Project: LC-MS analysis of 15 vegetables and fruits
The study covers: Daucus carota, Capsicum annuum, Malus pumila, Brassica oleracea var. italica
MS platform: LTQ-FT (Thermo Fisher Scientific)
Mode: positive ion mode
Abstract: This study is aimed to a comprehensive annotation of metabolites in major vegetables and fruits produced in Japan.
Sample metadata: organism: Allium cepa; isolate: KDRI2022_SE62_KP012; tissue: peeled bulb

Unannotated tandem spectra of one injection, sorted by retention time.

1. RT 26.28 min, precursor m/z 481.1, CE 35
mz  rel_int
352.0  100
463.2  6

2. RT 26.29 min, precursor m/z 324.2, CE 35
mz  rel_int
212.0  3
268.1  100
306.1  4

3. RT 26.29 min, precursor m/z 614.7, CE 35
mz  rel_int
244.1  24
451.5  22
452.3  24
463.9  14
470.0  15
486.4  15
521.1  19
530.1  20
552.0  17
577.3  32
596.0  55
597.4  100
603.4  32
605.5  14

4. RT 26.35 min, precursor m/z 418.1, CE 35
mz  rel_int
134.0  6
152.0  14
170.1  25
288.3  4
332.1  27
338.2  7
356.1  38
374.2  100
400.1  57

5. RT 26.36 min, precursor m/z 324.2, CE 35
mz  rel_int
212.0  3
268.1  100
306.0  4

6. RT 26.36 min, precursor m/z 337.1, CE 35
mz  rel_int
128.9  6
156.9  32
246.9  100
319.1  6

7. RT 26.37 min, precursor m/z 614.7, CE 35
mz  rel_int
307.9  27
403.3  17
452.2  55
469.0  62
485.3  47
485.9  15
491.3  30
495.1  15
499.8  37
527.9  38
549.2  15
570.3  15
596.0  46
597.2  100

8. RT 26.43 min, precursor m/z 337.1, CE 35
mz  rel_int
129.0  6
156.9  37
228.9  3
246.9  100
319.0  5

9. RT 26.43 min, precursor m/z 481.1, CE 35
mz  rel_int
335.0  4
352.1  75
353.1  100
463.1  3
464.2  9

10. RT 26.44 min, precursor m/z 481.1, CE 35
mz  rel_int
352.0  19
353.1  36
354.0  100
464.1  4
465.2  9

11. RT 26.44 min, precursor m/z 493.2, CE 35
mz  rel_int
175.1  12
355.2  6
364.2  100
475.2  17

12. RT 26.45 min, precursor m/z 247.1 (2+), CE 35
mz  rel_int
83.9  6
129.9  60
157.0  3
173.6  12
182.5  21
206.4  5
215.5  29
229.1  7
238.5  70
344.2  4
364.2  100
